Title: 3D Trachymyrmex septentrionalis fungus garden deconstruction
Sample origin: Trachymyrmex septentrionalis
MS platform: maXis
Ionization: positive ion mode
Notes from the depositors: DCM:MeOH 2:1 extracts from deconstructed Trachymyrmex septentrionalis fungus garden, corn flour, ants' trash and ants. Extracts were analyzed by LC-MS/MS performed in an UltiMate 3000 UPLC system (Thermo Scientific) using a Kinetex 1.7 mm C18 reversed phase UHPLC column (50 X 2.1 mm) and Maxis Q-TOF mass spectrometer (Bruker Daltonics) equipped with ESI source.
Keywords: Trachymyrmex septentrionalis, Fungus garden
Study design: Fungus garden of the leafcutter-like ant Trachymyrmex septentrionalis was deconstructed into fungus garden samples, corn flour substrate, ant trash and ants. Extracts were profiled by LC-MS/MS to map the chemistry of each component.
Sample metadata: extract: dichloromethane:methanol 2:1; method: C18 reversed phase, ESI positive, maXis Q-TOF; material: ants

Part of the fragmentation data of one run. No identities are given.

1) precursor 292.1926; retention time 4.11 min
{"mz": [102.0941, 123.1189, 143.0939, 145.0502, 202.1071, 216.1212, 217.1287, 227.1483, 233.0681, 284.1905],
 "intensity": [0.14, 0.43, 0.10, 0.35, 1.00, 0.49, 0.10, 0.08, 0.08, 0.11]}

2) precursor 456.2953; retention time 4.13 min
{"mz": [102.0934, 123.0825, 123.1185, 141.0923, 185.1172, 202.1432, 242.1750, 243.1761, 268.1895, 456.2977],
 "intensity": [0.08, 0.04, 0.14, 0.18, 0.24, 0.06, 1.00, 0.12, 0.04, 0.05]}

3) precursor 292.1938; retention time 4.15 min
{"mz": [102.0938, 123.1191, 145.0530, 202.1089, 216.1211, 227.1389, 228.1217, 243.0525, 243.1427, 245.1519],
 "intensity": [0.26, 0.32, 0.28, 1.00, 0.22, 0.11, 0.10, 0.17, 0.13, 0.20]}

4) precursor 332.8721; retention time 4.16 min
{"mz": [123.1178, 145.0487, 159.0674, 202.1059, 203.1101, 216.1270, 217.1233, 228.1275, 245.1490, 331.2080],
 "intensity": [0.18, 0.16, 0.21, 1.00, 0.13, 0.49, 0.16, 0.12, 0.30, 0.11]}

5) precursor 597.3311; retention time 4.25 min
{"mz": [225.0805, 243.0904, 261.1010, 262.1041, 263.1045, 279.1113, 411.2051, 412.2071, 429.2144, 430.2163],
 "intensity": [0.07, 0.18, 1.00, 0.11, 0.02, 0.11, 0.49, 0.13, 0.17, 0.04]}

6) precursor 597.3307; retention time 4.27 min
{"mz": [225.0794, 243.0900, 261.1004, 262.1039, 263.1065, 279.1139, 411.2048, 412.2062, 429.2156, 430.2163],
 "intensity": [0.04, 0.11, 1.00, 0.10, 0.03, 0.08, 0.32, 0.11, 0.13, 0.03]}

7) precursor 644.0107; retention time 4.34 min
{"mz": [245.0636, 311.9922, 517.9874, 540.0012, 582.0153, 602.0237, 603.0354, 619.9795, 638.9792, 644.0098],
 "intensity": [0.08, 0.09, 0.08, 0.18, 0.14, 1.00, 0.13, 0.11, 0.08, 0.77]}

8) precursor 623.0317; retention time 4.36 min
{"mz": [393.9703, 413.9752, 415.9714, 455.9879, 475.9938, 477.9889, 540.0048, 541.0095, 558.0168, 623.0314],
 "intensity": [0.20, 0.13, 0.15, 0.20, 0.24, 0.36, 1.00, 0.12, 0.31, 0.96]}

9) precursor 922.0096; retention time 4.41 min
{"mz": [282.9046, 301.0832, 363.0363, 459.1356, 475.0149, 624.1224, 644.0177, 679.0503, 789.9960, 922.0131],
 "intensity": [0.08, 0.08, 0.06, 0.08, 0.06, 0.06, 0.11, 0.06, 0.07, 1.00]}

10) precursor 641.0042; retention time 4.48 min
{"mz": [285.0495, 414.9973, 430.1067, 455.9961, 538.0143, 540.0148, 582.0214, 602.0221, 603.0236, 641.0078],
 "intensity": [0.06, 0.06, 0.06, 0.06, 0.07, 0.09, 0.10, 1.00, 0.22, 0.16]}

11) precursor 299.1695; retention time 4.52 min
{"mz": [140.1427, 169.1210, 217.1110, 233.1045, 235.1226, 243.0930, 261.1006, 262.1051, 279.1115, 280.1155],
 "intensity": [0.09, 0.12, 0.14, 0.09, 0.15, 0.13, 1.00, 0.16, 0.38, 0.13]}

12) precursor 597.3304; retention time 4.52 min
{"mz": [225.0776, 243.0918, 261.1014, 262.1063, 279.1108, 280.1155, 411.2047, 412.2068, 429.2173, 430.2209],
 "intensity": [0.09, 0.13, 1.00, 0.07, 0.50, 0.07, 0.38, 0.09, 0.29, 0.09]}

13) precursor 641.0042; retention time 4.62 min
{"mz": [211.1155, 216.1207, 319.1913, 323.0109, 540.0065, 541.0072, 542.0073, 602.0224, 603.0245, 641.0051],
 "intensity": [0.08, 0.10, 0.09, 0.06, 0.09, 0.06, 0.06, 1.00, 0.23, 0.13]}

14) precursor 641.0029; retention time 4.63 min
{"mz": [111.0802, 216.1288, 250.1798, 251.0739, 393.9661, 539.9908, 540.0419, 582.0151, 602.0200, 603.0173],
 "intensity": [0.07, 0.08, 0.09, 0.07, 0.07, 0.07, 0.08, 0.12, 1.00, 0.13]}

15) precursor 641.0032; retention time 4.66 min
{"mz": [184.0750, 219.1271, 297.1032, 425.3231, 426.7937, 455.9829, 582.0221, 602.0261, 603.0271, 641.0088],
 "intensity": [0.06, 0.06, 0.06, 0.06, 0.08, 0.07, 0.09, 1.00, 0.15, 0.17]}

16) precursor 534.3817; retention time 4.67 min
{"mz": [130.0851, 143.1209, 185.1641, 213.1603, 214.1804, 242.1757, 253.1660, 341.2419, 345.2522, 486.3473],
 "intensity": [0.13, 0.16, 0.13, 0.12, 0.46, 1.00, 0.31, 0.26, 0.15, 0.10]}

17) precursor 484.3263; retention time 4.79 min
{"mz": [95.0882, 102.0936, 123.1198, 133.1038, 169.1261, 213.1444, 260.9861, 270.2068, 271.2123, 296.2202],
 "intensity": [0.07, 0.09, 0.15, 0.07, 0.11, 0.21, 0.06, 1.00, 0.18, 0.07]}

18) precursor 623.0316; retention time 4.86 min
{"mz": [331.9538, 393.9698, 413.9765, 415.9714, 455.9856, 475.9935, 477.9890, 540.0054, 558.0162, 623.0314],
 "intensity": [0.14, 0.21, 0.16, 0.15, 0.19, 0.22, 0.39, 1.00, 0.35, 0.88]}

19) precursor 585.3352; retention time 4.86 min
{"mz": [123.1168, 159.0668, 202.1059, 216.1234, 217.1259, 228.1213, 242.1424, 371.2185, 558.0140, 585.3377],
 "intensity": [0.04, 0.13, 0.06, 1.00, 0.10, 0.03, 0.06, 0.13, 0.05, 0.06]}

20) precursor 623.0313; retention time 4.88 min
{"mz": [393.9711, 413.9773, 415.9714, 455.9871, 475.9937, 477.9901, 540.0060, 541.0109, 558.0176, 623.0332],
 "intensity": [0.24, 0.14, 0.15, 0.22, 0.26, 0.40, 1.00, 0.12, 0.35, 0.96]}

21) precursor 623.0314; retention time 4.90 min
{"mz": [331.9541, 393.9704, 413.9760, 415.9727, 455.9873, 475.9936, 477.9894, 540.0062, 558.0164, 623.0321],
 "intensity": [0.13, 0.23, 0.17, 0.14, 0.20, 0.23, 0.38, 0.96, 0.32, 1.00]}

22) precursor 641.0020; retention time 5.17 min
{"mz": [248.9807, 385.1618, 473.0866, 518.0865, 602.0212, 603.0418, 603.4786, 605.0443, 622.0280, 641.0049],
 "intensity": [0.13, 0.12, 0.12, 0.14, 1.00, 0.44, 0.12, 0.13, 0.24, 0.31]}

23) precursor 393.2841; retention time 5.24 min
{"mz": [188.0843, 202.1057, 209.1283, 259.1729, 292.2076, 293.1902, 302.1896, 303.1871, 376.2574, 377.2559],
 "intensity": [0.08, 0.12, 0.15, 0.17, 0.22, 0.19, 0.17, 0.13, 1.00, 0.12]}

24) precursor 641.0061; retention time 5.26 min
{"mz": [286.9910, 305.0018, 328.9846, 337.1991, 459.1920, 538.9521, 540.0015, 602.0259, 637.9817, 639.2680],
 "intensity": [0.28, 0.12, 0.13, 0.12, 0.12, 0.11, 0.13, 1.00, 0.11, 0.26]}

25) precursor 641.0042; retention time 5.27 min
{"mz": [228.9733, 251.1320, 266.8324, 286.9909, 334.9731, 540.0091, 602.0179, 603.0353, 635.9890, 639.2567],
 "intensity": [0.11, 0.11, 0.10, 0.21, 0.10, 0.11, 1.00, 0.20, 0.10, 0.16]}

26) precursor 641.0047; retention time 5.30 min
{"mz": [162.1269, 199.0719, 269.1050, 423.1597, 518.0170, 539.9238, 601.9641, 602.0217, 603.0169, 622.0155],
 "intensity": [0.10, 0.10, 0.10, 0.09, 0.12, 0.10, 0.13, 1.00, 0.12, 0.12]}

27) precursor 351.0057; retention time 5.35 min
{"mz": [153.0268, 170.9874, 190.9647, 202.1055, 233.1179, 235.1237, 261.1074, 262.1097, 263.1115, 315.1125],
 "intensity": [0.05, 0.06, 0.06, 0.13, 0.07, 0.05, 1.00, 0.11, 0.05, 0.07]}

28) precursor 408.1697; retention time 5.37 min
{"mz": [121.0287, 149.0606, 150.0633, 167.0715, 217.0838, 259.0489, 287.0801, 297.1002, 315.1110, 316.1136],
 "intensity": [0.20, 1.00, 0.07, 0.09, 0.08, 0.38, 0.17, 0.10, 0.45, 0.08]}

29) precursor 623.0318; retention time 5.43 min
{"mz": [331.9532, 393.9696, 413.9762, 415.9713, 455.9872, 475.9939, 477.9889, 540.0070, 558.0168, 623.0334],
 "intensity": [0.13, 0.21, 0.15, 0.14, 0.21, 0.22, 0.42, 1.00, 0.33, 0.91]}

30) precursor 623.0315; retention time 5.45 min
{"mz": [393.9705, 413.9757, 415.9725, 455.9858, 475.9946, 477.9896, 540.0056, 541.0085, 558.0161, 623.0322],
 "intensity": [0.23, 0.13, 0.15, 0.19, 0.23, 0.39, 1.00, 0.12, 0.33, 0.95]}

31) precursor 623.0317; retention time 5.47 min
{"mz": [393.9710, 413.9770, 415.9734, 455.9872, 475.9937, 477.9890, 540.0061, 541.0105, 558.0168, 623.0316],
 "intensity": [0.23, 0.15, 0.14, 0.21, 0.26, 0.40, 1.00, 0.13, 0.34, 0.93]}

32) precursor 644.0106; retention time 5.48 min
{"mz": [283.0178, 284.0249, 286.9902, 287.9923, 305.0009, 361.2736, 461.2042, 641.2687, 642.2546, 644.0181],
 "intensity": [0.33, 0.08, 1.00, 0.04, 0.15, 0.10, 0.08, 0.18, 0.08, 0.10]}

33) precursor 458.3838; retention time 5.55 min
{"mz": [95.0899, 144.1071, 195.1757, 241.1475, 279.2666, 302.1466, 344.1190, 381.3006, 422.1084, 458.3814],
 "intensity": [0.06, 0.19, 0.08, 0.09, 0.10, 0.06, 0.07, 0.20, 0.06, 1.00]}

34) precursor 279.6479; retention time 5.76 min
{"mz": [125.0017, 149.0126, 163.0201, 181.0267, 184.0756, 189.0398, 198.9692, 216.9793, 228.9831, 240.0999],
 "intensity": [0.26, 0.10, 0.10, 0.27, 0.99, 0.10, 0.11, 0.25, 0.11, 1.00]}

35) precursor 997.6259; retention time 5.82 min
{"mz": [101.0732, 104.1081, 184.0747, 257.1248, 483.2489, 502.3223, 520.3417, 521.3391, 542.3302, 543.3274],
 "intensity": [0.03, 0.18, 0.44, 0.03, 0.08, 0.06, 1.00, 0.28, 0.10, 0.04]}

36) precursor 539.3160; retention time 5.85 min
{"mz": [104.1087, 146.9850, 184.0716, 240.1037, 337.2743, 359.2544, 439.2194, 474.2087, 483.2479, 484.2451],
 "intensity": [0.25, 0.14, 0.03, 0.03, 0.11, 0.03, 0.05, 0.03, 1.00, 0.07]}

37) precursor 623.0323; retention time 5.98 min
{"mz": [393.9711, 413.9756, 415.9710, 455.9872, 475.9936, 477.9890, 540.0063, 541.0094, 558.0164, 623.0325],
 "intensity": [0.19, 0.13, 0.13, 0.20, 0.22, 0.37, 1.00, 0.13, 0.34, 0.98]}

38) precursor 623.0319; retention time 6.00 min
{"mz": [331.9542, 393.9716, 413.9776, 415.9732, 455.9865, 475.9931, 477.9895, 540.0075, 558.0176, 623.0328],
 "intensity": [0.12, 0.21, 0.14, 0.16, 0.21, 0.24, 0.35, 1.00, 0.35, 0.95]}

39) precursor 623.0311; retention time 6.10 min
{"mz": [331.9527, 393.9704, 413.9772, 415.9722, 455.9865, 475.9928, 477.9891, 540.0051, 558.0165, 623.0314],
 "intensity": [0.15, 0.21, 0.13, 0.14, 0.17, 0.23, 0.40, 1.00, 0.31, 0.90]}

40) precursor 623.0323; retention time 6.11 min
{"mz": [393.9698, 413.9764, 415.9736, 455.9870, 475.9927, 477.9890, 540.0059, 541.0092, 558.0170, 623.0328],
 "intensity": [0.21, 0.13, 0.12, 0.19, 0.20, 0.39, 0.98, 0.12, 0.33, 1.00]}

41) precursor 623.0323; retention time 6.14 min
{"mz": [393.9699, 413.9782, 415.9726, 455.9864, 475.9933, 477.9895, 540.0069, 541.0074, 558.0160, 623.0328],
 "intensity": [0.22, 0.13, 0.13, 0.18, 0.19, 0.41, 0.94, 0.12, 0.37, 1.00]}

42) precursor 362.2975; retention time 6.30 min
{"mz": [102.0933, 107.0532, 123.1191, 128.1050, 202.1092, 283.2634, 284.2669, 302.1969, 340.3218, 341.3279],
 "intensity": [0.52, 0.07, 0.42, 0.10, 0.23, 0.95, 0.16, 0.40, 1.00, 0.16]}

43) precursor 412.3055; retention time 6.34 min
{"mz": [123.1197, 145.0491, 202.1069, 203.1137, 283.2620, 324.2174, 340.3191, 341.2439, 341.3210, 375.3111],
 "intensity": [0.30, 0.12, 1.00, 0.10, 0.37, 0.07, 0.34, 0.06, 0.11, 0.07]}

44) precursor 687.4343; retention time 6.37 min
{"mz": [120.0818, 184.0771, 184.0988, 247.1273, 300.2308, 301.2350, 315.1895, 328.2258, 360.2121, 546.3522],
 "intensity": [0.39, 0.36, 0.75, 1.00, 0.54, 0.29, 0.28, 0.34, 0.29, 0.45]}

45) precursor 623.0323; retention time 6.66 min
{"mz": [393.9731, 413.9751, 415.9733, 455.9890, 475.9933, 477.9898, 540.0054, 541.0089, 558.0170, 623.0321],
 "intensity": [0.25, 0.13, 0.15, 0.20, 0.23, 0.42, 1.00, 0.13, 0.34, 0.98]}

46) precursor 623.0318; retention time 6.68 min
{"mz": [393.9706, 413.9764, 415.9707, 455.9870, 475.9928, 477.9894, 540.0057, 541.0085, 558.0170, 623.0320],
 "intensity": [0.22, 0.16, 0.12, 0.18, 0.21, 0.37, 1.00, 0.13, 0.32, 0.97]}

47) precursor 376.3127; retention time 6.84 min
{"mz": [102.0930, 140.1447, 145.0543, 162.0779, 202.1086, 216.1255, 300.1033, 311.2931, 324.2151, 368.3520],
 "intensity": [0.25, 0.16, 0.13, 0.13, 1.00, 0.13, 0.15, 0.52, 0.20, 0.51]}

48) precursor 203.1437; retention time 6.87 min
{"mz": [106.0756, 107.0507, 108.0504, 120.0565, 133.0667, 135.0815, 148.0935, 161.0934, 171.1012, 203.1424],
 "intensity": [0.08, 1.00, 0.09, 0.05, 0.21, 0.32, 0.05, 0.07, 0.05, 0.07]}

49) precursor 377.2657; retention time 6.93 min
{"mz": [102.0922, 123.1184, 140.1448, 157.1027, 159.1190, 202.1081, 311.2926, 312.2978, 368.3499, 377.2696],
 "intensity": [0.56, 0.18, 0.20, 0.92, 0.28, 0.71, 1.00, 0.20, 0.69, 0.59]}

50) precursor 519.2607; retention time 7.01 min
{"mz": [184.0750, 251.0456, 252.0502, 307.1089, 308.1173, 363.1706, 364.1743, 365.1725, 419.2331, 519.2604],
 "intensity": [0.06, 0.09, 0.02, 0.10, 0.04, 0.10, 0.03, 0.01, 0.01, 1.00]}

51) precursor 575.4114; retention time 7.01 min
{"mz": [104.0716, 123.1179, 284.3370, 307.1021, 363.1821, 364.3154, 443.2746, 519.2551, 520.2654, 575.4128],
 "intensity": [0.03, 0.04, 0.03, 0.07, 0.06, 0.07, 0.04, 0.36, 0.10, 1.00]}

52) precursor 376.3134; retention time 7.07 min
{"mz": [102.0935, 123.1180, 128.1094, 202.1082, 302.1971, 311.2937, 312.2941, 368.3510, 369.3534, 374.3072],
 "intensity": [0.62, 0.51, 0.10, 0.10, 0.52, 1.00, 0.31, 1.00, 0.21, 0.12]}

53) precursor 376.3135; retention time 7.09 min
{"mz": [102.0928, 123.1189, 202.1089, 302.1988, 303.2017, 311.2935, 312.2977, 368.3492, 369.3570, 374.3001],
 "intensity": [0.48, 0.26, 0.09, 0.50, 0.14, 0.79, 0.14, 1.00, 0.17, 0.28]}

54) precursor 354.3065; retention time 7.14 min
{"mz": [103.0951, 123.1183, 131.0895, 258.1685, 259.1775, 296.3252, 311.2925, 312.2896, 338.3757, 339.3820],
 "intensity": [0.10, 0.31, 0.10, 0.46, 0.10, 0.12, 0.37, 0.10, 1.00, 0.13]}

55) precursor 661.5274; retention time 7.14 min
{"mz": [206.1912, 208.2069, 209.2103, 336.3304, 502.4943, 503.5034, 519.2510, 520.5109, 521.5168, 659.4846],
 "intensity": [0.15, 1.00, 0.28, 0.19, 0.73, 0.37, 0.10, 0.38, 0.37, 0.12]}

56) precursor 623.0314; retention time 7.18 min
{"mz": [331.9530, 393.9706, 413.9771, 415.9716, 455.9864, 475.9944, 477.9890, 540.0066, 558.0164, 623.0321],
 "intensity": [0.15, 0.28, 0.16, 0.15, 0.23, 0.30, 0.42, 1.00, 0.35, 0.91]}

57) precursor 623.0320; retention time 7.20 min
{"mz": [331.9546, 393.9694, 413.9773, 415.9713, 455.9875, 475.9930, 477.9890, 540.0051, 558.0171, 623.0312],
 "intensity": [0.13, 0.23, 0.15, 0.14, 0.20, 0.20, 0.42, 1.00, 0.32, 0.90]}

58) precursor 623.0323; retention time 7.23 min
{"mz": [331.9532, 393.9705, 413.9746, 415.9724, 455.9881, 475.9947, 477.9890, 540.0049, 558.0168, 623.0318],
 "intensity": [0.12, 0.22, 0.16, 0.17, 0.23, 0.22, 0.36, 1.00, 0.34, 0.98]}

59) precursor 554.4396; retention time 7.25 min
{"mz": [102.0909, 123.1191, 283.2619, 284.2663, 299.1974, 340.3202, 341.3242, 366.3356, 552.6120, 554.4382],
 "intensity": [0.10, 0.16, 0.53, 0.07, 0.05, 1.00, 0.30, 0.05, 0.10, 0.06]}

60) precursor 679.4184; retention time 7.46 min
{"mz": [125.0013, 184.0729, 185.0760, 677.4055, 679.4189],
 "intensity": [0.03, 1.00, 0.07, 0.05, 0.38]}

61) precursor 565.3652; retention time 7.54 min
{"mz": [135.1224, 237.1823, 282.2793, 284.2902, 312.3265, 368.3498, 435.2972, 547.3525, 562.6334, 565.3622],
 "intensity": [0.06, 0.06, 0.21, 0.09, 0.08, 0.12, 0.08, 0.11, 0.06, 1.00]}

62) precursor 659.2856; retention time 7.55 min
{"mz": [184.0739, 206.1920, 208.2054, 312.3591, 313.3574, 336.3236, 502.4964, 503.5105, 520.5036, 659.2867],
 "intensity": [0.05, 0.05, 0.25, 0.14, 0.04, 0.07, 0.11, 0.04, 0.10, 1.00]}

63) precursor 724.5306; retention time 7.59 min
{"mz": [184.0740, 185.0734, 337.2740, 338.2759, 339.2855, 388.2639, 540.4736, 541.4755, 664.4670, 665.4793],
 "intensity": [0.72, 0.11, 1.00, 0.19, 0.11, 0.12, 0.41, 0.13, 0.29, 0.11]}

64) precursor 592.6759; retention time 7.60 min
{"mz": [117.0634, 124.0729, 161.1306, 180.9792, 217.1210, 284.3343, 312.3706, 590.5998, 590.6605, 592.6749],
 "intensity": [0.02, 0.01, 0.01, 0.01, 0.01, 0.03, 0.02, 0.01, 0.02, 1.00]}

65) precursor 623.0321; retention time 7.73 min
{"mz": [331.9542, 393.9723, 413.9784, 415.9718, 455.9877, 475.9928, 477.9901, 540.0066, 558.0148, 623.0330],
 "intensity": [0.13, 0.19, 0.14, 0.18, 0.18, 0.22, 0.32, 1.00, 0.27, 0.93]}

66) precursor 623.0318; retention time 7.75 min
{"mz": [331.9556, 393.9715, 413.9769, 415.9701, 455.9872, 475.9916, 477.9892, 540.0060, 558.0172, 623.0325],
 "intensity": [0.14, 0.18, 0.14, 0.14, 0.18, 0.19, 0.37, 1.00, 0.33, 0.95]}

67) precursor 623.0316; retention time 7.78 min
{"mz": [331.9536, 393.9694, 413.9769, 415.9724, 455.9860, 475.9927, 477.9905, 540.0062, 558.0158, 623.0330],
 "intensity": [0.13, 0.21, 0.13, 0.13, 0.17, 0.21, 0.36, 1.00, 0.32, 0.97]}

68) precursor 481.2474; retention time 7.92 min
{"mz": [109.1024, 131.0890, 140.9773, 228.2679, 256.2929, 284.3375, 425.1817, 436.3241, 479.3488, 481.2476],
 "intensity": [0.09, 0.10, 0.09, 0.20, 0.12, 0.13, 0.36, 0.09, 0.12, 1.00]}

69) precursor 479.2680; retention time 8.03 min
{"mz": [109.1039, 157.1025, 184.0714, 256.2960, 273.1256, 284.3280, 338.2787, 425.8199, 437.0651, 479.2674],
 "intensity": [0.04, 0.04, 0.04, 0.06, 0.04, 0.08, 0.05, 0.05, 0.04, 1.00]}

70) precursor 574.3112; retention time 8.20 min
{"mz": [116.0174, 259.1703, 291.1130, 299.0495, 347.1749, 361.1354, 445.1968, 487.2030, 543.2682, 544.2711],
 "intensity": [1.00, 0.26, 0.20, 0.25, 0.42, 0.22, 0.64, 0.24, 0.48, 0.21]}

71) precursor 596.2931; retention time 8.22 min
{"mz": [285.0132, 300.2891, 441.2145, 497.2774, 498.2835, 592.6739, 593.3375, 593.6782, 594.6803, 596.2950],
 "intensity": [0.01, 0.01, 0.02, 0.07, 0.03, 0.12, 0.01, 0.48, 0.12, 1.00]}

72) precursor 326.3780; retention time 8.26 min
{"mz": [128.1042, 178.1671, 184.0756, 206.1855, 282.3079, 284.2890, 284.3279, 324.3233, 324.3719, 326.3782],
 "intensity": [0.06, 0.06, 0.28, 0.08, 0.07, 0.06, 0.47, 0.26, 0.07, 1.00]}

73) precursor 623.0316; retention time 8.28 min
{"mz": [393.9702, 413.9758, 415.9717, 455.9892, 475.9921, 477.9889, 540.0053, 558.0168, 620.7075, 623.0327],
 "intensity": [0.20, 0.15, 0.14, 0.22, 0.22, 0.34, 1.00, 0.34, 0.16, 1.00]}

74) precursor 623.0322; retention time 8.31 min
{"mz": [393.9699, 413.9762, 415.9716, 455.9858, 475.9926, 477.9889, 540.0046, 558.0168, 620.7062, 623.0308],
 "intensity": [0.19, 0.15, 0.14, 0.25, 0.23, 0.39, 1.00, 0.33, 0.14, 0.85]}

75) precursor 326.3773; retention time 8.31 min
{"mz": [106.0692, 124.9994, 143.0874, 172.1006, 178.1589, 184.0696, 253.9118, 284.3272, 324.3108, 326.3772],
 "intensity": [0.07, 0.06, 0.07, 0.06, 0.08, 0.14, 0.05, 0.16, 0.08, 1.00]}

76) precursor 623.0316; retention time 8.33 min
{"mz": [393.9692, 413.9765, 415.9716, 455.9876, 475.9936, 477.9877, 540.0052, 558.0165, 620.7047, 623.0328],
 "intensity": [0.23, 0.14, 0.15, 0.19, 0.25, 0.36, 1.00, 0.34, 0.15, 0.90]}

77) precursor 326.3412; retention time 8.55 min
{"mz": [116.1002, 117.1126, 149.1340, 173.1346, 184.0742, 187.0845, 223.0973, 284.2929, 324.3260, 326.3413],
 "intensity": [0.04, 0.03, 0.04, 0.05, 0.06, 0.03, 0.03, 0.12, 0.07, 1.00]}

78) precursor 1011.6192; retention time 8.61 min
{"mz": [219.1743, 377.1758, 378.2048, 487.1914, 528.3005, 600.3176, 653.2565, 1008.6523, 1009.6033, 1011.6179],
 "intensity": [0.02, 0.01, 0.01, 0.01, 0.02, 0.02, 0.02, 0.02, 0.11, 1.00]}

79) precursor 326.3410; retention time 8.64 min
{"mz": [102.0932, 131.0843, 144.0842, 155.1603, 175.1174, 180.1771, 184.0721, 194.1970, 324.3245, 326.3411],
 "intensity": [0.08, 0.06, 0.03, 0.03, 0.04, 0.08, 0.10, 0.03, 0.06, 1.00]}

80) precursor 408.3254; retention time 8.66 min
{"mz": [121.1067, 144.0815, 159.0815, 188.1062, 257.2248, 282.3095, 352.3943, 364.2890, 366.3208, 408.3258],
 "intensity": [0.06, 0.06, 0.05, 0.12, 0.06, 0.15, 0.12, 0.06, 0.07, 1.00]}

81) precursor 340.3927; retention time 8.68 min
{"mz": [95.0897, 107.0912, 112.0868, 125.0033, 135.1164, 180.1764, 184.0730, 297.3326, 338.3423, 340.3936],
 "intensity": [0.01, 0.01, 0.01, 0.01, 0.01, 0.02, 0.03, 0.01, 0.13, 1.00]}

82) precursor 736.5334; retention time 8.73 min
{"mz": [175.1484, 184.0755, 263.2370, 304.2636, 474.3786, 500.3864, 597.4865, 598.4891, 733.6525, 736.5317],
 "intensity": [0.07, 0.32, 0.07, 0.08, 0.26, 0.08, 1.00, 0.36, 0.08, 0.87]}

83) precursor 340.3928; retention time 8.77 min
{"mz": [109.1023, 116.1092, 135.1262, 180.1735, 184.0728, 208.2074, 256.2716, 321.3164, 338.3410, 340.3920],
 "intensity": [0.01, 0.01, 0.01, 0.02, 0.03, 0.01, 0.01, 0.01, 0.27, 1.00]}

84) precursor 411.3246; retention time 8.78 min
{"mz": [100.1165, 133.1033, 147.1166, 149.1337, 159.0766, 191.1763, 282.3185, 353.3928, 394.4408, 395.4419],
 "intensity": [0.04, 0.03, 0.04, 0.04, 0.03, 0.06, 0.06, 0.05, 1.00, 0.25]}

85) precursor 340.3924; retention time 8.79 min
{"mz": [95.0873, 97.0676, 97.1049, 102.0903, 116.1052, 159.1206, 184.0724, 296.3317, 338.3417, 340.3923],
 "intensity": [0.02, 0.01, 0.01, 0.02, 0.02, 0.01, 0.04, 0.02, 0.40, 1.00]}

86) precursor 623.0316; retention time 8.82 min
{"mz": [393.9710, 415.9729, 455.9875, 475.9947, 477.9880, 540.0061, 541.0110, 558.0176, 620.7067, 623.0330],
 "intensity": [0.19, 0.12, 0.17, 0.21, 0.38, 0.94, 0.12, 0.30, 0.24, 1.00]}

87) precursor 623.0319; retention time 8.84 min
{"mz": [393.9694, 413.9740, 415.9725, 455.9841, 475.9927, 477.9874, 540.0057, 558.0135, 620.7008, 623.0300],
 "intensity": [0.21, 0.15, 0.14, 0.20, 0.22, 0.40, 0.97, 0.34, 0.24, 1.00]}

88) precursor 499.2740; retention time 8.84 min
{"mz": [107.0900, 198.1468, 206.1898, 333.1588, 338.3628, 455.3304, 496.5621, 497.3054, 497.3715, 499.2781],
 "intensity": [0.03, 0.03, 0.08, 0.03, 0.03, 0.04, 0.03, 0.04, 0.06, 1.00]}

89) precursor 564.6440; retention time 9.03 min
{"mz": [281.3010, 282.2781, 284.3306, 300.2930, 309.3190, 310.3094, 311.3123, 327.3410, 562.6340, 564.6459],
 "intensity": [0.03, 0.21, 0.02, 0.06, 0.02, 0.22, 0.05, 0.03, 0.03, 1.00]}

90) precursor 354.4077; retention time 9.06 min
{"mz": [102.0919, 116.1089, 354.4075],
 "intensity": [0.02, 0.01, 1.00]}

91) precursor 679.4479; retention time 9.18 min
{"mz": [184.0747, 493.2505, 494.2526, 495.2624, 549.3121, 550.3181, 605.3742, 606.3789, 661.4373, 662.4397],
 "intensity": [0.15, 0.54, 0.15, 0.18, 1.00, 0.31, 0.81, 0.35, 0.40, 0.18]}

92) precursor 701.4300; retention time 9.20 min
{"mz": [109.1045, 123.1172, 184.0739, 220.2076, 523.5287, 561.5192, 562.5245, 601.5137, 603.5352, 701.4297],
 "intensity": [0.01, 0.02, 0.14, 0.01, 0.01, 0.03, 0.02, 0.01, 0.01, 1.00]}

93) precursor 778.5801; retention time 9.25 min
{"mz": [146.9829, 184.0735, 219.1774, 355.0737, 575.5061, 597.4841, 598.4981, 721.4768, 722.4865, 778.5795],
 "intensity": [0.11, 0.20, 0.02, 0.02, 0.02, 0.05, 0.02, 0.05, 0.02, 1.00]}

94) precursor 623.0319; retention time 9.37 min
{"mz": [331.9514, 393.9708, 413.9753, 455.9895, 475.9933, 477.9894, 540.0053, 558.0187, 620.7091, 623.0334],
 "intensity": [0.15, 0.21, 0.16, 0.15, 0.25, 0.39, 1.00, 0.28, 0.38, 0.93]}

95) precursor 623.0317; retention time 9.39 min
{"mz": [331.9508, 393.9692, 415.9724, 455.9865, 475.9913, 477.9882, 540.0044, 558.0144, 620.7064, 623.0310],
 "intensity": [0.12, 0.20, 0.14, 0.20, 0.21, 0.36, 1.00, 0.34, 0.58, 0.98]}

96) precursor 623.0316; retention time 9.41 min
{"mz": [331.9528, 393.9705, 415.9736, 455.9851, 475.9909, 477.9889, 540.0056, 558.0150, 620.7061, 623.0310],
 "intensity": [0.14, 0.27, 0.17, 0.28, 0.26, 0.49, 1.00, 0.32, 0.46, 0.93]}

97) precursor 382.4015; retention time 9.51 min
{"mz": [95.0905, 282.3162, 283.3201, 312.3246, 322.3493, 340.3567, 340.3841, 341.3584, 380.3812, 380.4162],
 "intensity": [0.05, 1.00, 0.13, 0.18, 0.05, 0.38, 0.21, 0.06, 0.10, 0.09]}

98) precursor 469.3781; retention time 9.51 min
{"mz": [104.9725, 159.1160, 176.1191, 211.0978, 282.3102, 287.1764, 288.1853, 466.5290, 467.4115, 469.3829],
 "intensity": [0.50, 0.08, 0.08, 0.08, 0.18, 1.00, 0.12, 0.20, 0.09, 0.63]}

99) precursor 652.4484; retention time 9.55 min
{"mz": [383.1379, 439.2023, 440.2052, 495.2656, 496.2656, 497.2714, 551.3271, 552.3282, 607.3906, 608.3922],
 "intensity": [0.09, 0.30, 0.08, 1.00, 0.28, 0.05, 0.51, 0.23, 0.28, 0.09]}

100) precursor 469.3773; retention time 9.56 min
{"mz": [104.9720, 121.1124, 287.1730, 288.1843, 305.1886, 352.3969, 466.3740, 466.5347, 467.5370, 469.3779],
 "intensity": [0.19, 0.07, 1.00, 0.12, 0.09, 0.07, 0.07, 0.28, 0.34, 0.51]}

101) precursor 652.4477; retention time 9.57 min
{"mz": [383.1407, 439.2074, 495.2638, 496.2687, 551.3298, 552.3342, 607.3828, 648.7451, 649.7360, 650.7452],
 "intensity": [0.12, 0.38, 1.00, 0.34, 0.65, 0.19, 0.18, 0.14, 0.16, 0.11]}

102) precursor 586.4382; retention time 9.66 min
{"mz": [306.1272, 362.1881, 418.2486, 419.2557, 474.3120, 475.3147, 476.3170, 530.3745, 531.3782, 586.4378],
 "intensity": [0.03, 0.13, 0.38, 0.10, 1.00, 0.30, 0.05, 0.33, 0.13, 0.09]}

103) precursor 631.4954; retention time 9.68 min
{"mz": [362.1867, 418.2492, 419.2555, 474.3123, 475.3148, 530.3748, 531.3782, 532.3804, 586.4373, 587.4424],
 "intensity": [0.05, 0.23, 0.06, 1.00, 0.30, 0.62, 0.21, 0.04, 0.36, 0.13]}

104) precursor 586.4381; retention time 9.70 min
{"mz": [306.1253, 362.1873, 418.2476, 419.2527, 427.2599, 474.3124, 475.3131, 530.3746, 531.3804, 586.4356],
 "intensity": [0.07, 0.19, 0.47, 0.14, 0.06, 1.00, 0.37, 0.30, 0.12, 0.09]}

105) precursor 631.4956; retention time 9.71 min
{"mz": [418.2506, 474.2600, 474.3147, 475.3172, 476.3115, 530.3768, 531.3851, 586.4360, 587.4415, 629.5717],
 "intensity": [0.25, 0.12, 1.00, 0.42, 0.07, 0.59, 0.19, 0.25, 0.26, 0.11]}

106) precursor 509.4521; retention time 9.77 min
{"mz": [256.3014, 284.3300, 341.2626, 509.4516],
 "intensity": [0.01, 0.01, 0.02, 1.00]}

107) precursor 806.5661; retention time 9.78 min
{"mz": [146.9815, 164.9929, 184.0705, 601.5193, 602.5208, 623.4992, 624.5005, 747.4816, 748.4865, 806.5704],
 "intensity": [1.00, 0.11, 0.09, 0.30, 0.15, 0.59, 0.31, 0.32, 0.16, 0.23]}

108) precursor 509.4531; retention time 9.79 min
{"mz": [256.2559, 256.2975, 284.3318, 341.2681, 509.4529],
 "intensity": [0.01, 0.02, 0.01, 0.02, 1.00]}

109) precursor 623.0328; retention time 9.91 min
{"mz": [393.9709, 413.9827, 415.9698, 455.9881, 475.9974, 477.9890, 540.0059, 558.0142, 620.7067, 623.0305],
 "intensity": [0.17, 0.16, 0.13, 0.22, 0.19, 0.25, 1.00, 0.28, 0.83, 0.81]}

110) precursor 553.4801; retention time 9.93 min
{"mz": [267.2693, 284.3354, 296.3297, 297.2381, 297.3379, 356.3857, 534.5900, 550.6065, 551.5936, 553.4784],
 "intensity": [0.06, 0.04, 0.19, 0.08, 0.10, 0.09, 0.06, 0.16, 0.24, 1.00]}

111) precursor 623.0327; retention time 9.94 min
{"mz": [393.9706, 413.9786, 415.9725, 455.9892, 475.9965, 477.9881, 540.0084, 558.0222, 620.7094, 623.0353],
 "intensity": [0.29, 0.22, 0.17, 0.14, 0.23, 0.42, 0.86, 0.25, 0.70, 1.00]}

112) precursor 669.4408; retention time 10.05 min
{"mz": [124.0902, 178.1187, 311.2985, 337.1405, 515.4313, 537.3097, 613.4832, 613.5769, 622.0260, 669.4419],
 "intensity": [0.02, 0.02, 0.04, 0.02, 0.02, 0.05, 0.02, 0.02, 0.05, 1.00]}

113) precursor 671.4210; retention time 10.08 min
{"mz": [137.1356, 175.1474, 209.1568, 263.2465, 265.2035, 311.2961, 338.3516, 669.4443, 669.5788, 671.4216],
 "intensity": [0.08, 0.05, 0.08, 0.08, 0.06, 0.06, 0.06, 0.27, 0.13, 1.00]}

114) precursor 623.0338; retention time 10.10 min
{"mz": [331.9518, 393.9710, 413.9772, 455.9897, 475.9955, 477.9946, 540.0057, 558.0120, 620.7013, 623.0334],
 "intensity": [0.22, 0.20, 0.18, 0.19, 0.21, 0.24, 1.00, 0.27, 0.76, 0.83]}

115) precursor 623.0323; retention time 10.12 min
{"mz": [393.9673, 415.9758, 455.9859, 475.9903, 477.9921, 540.0095, 541.0059, 558.0154, 620.7040, 623.0317],
 "intensity": [0.27, 0.18, 0.19, 0.23, 0.30, 0.97, 0.20, 0.30, 1.00, 0.91]}

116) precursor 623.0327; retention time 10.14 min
{"mz": [331.9559, 393.9710, 413.9747, 455.9841, 475.9928, 477.9883, 540.0038, 558.0162, 620.7037, 623.0305],
 "intensity": [0.13, 0.17, 0.13, 0.16, 0.22, 0.35, 0.87, 0.27, 0.71, 1.00]}

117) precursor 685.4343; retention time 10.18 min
{"mz": [683.4255, 685.4349],
 "intensity": [0.01, 1.00]}

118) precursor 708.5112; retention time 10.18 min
{"mz": [439.2027, 495.2645, 496.2683, 551.3272, 552.3311, 607.3901, 608.3942, 609.3944, 663.4539, 664.4557],
 "intensity": [0.21, 0.90, 0.28, 1.00, 0.37, 0.83, 0.36, 0.08, 0.47, 0.26]}
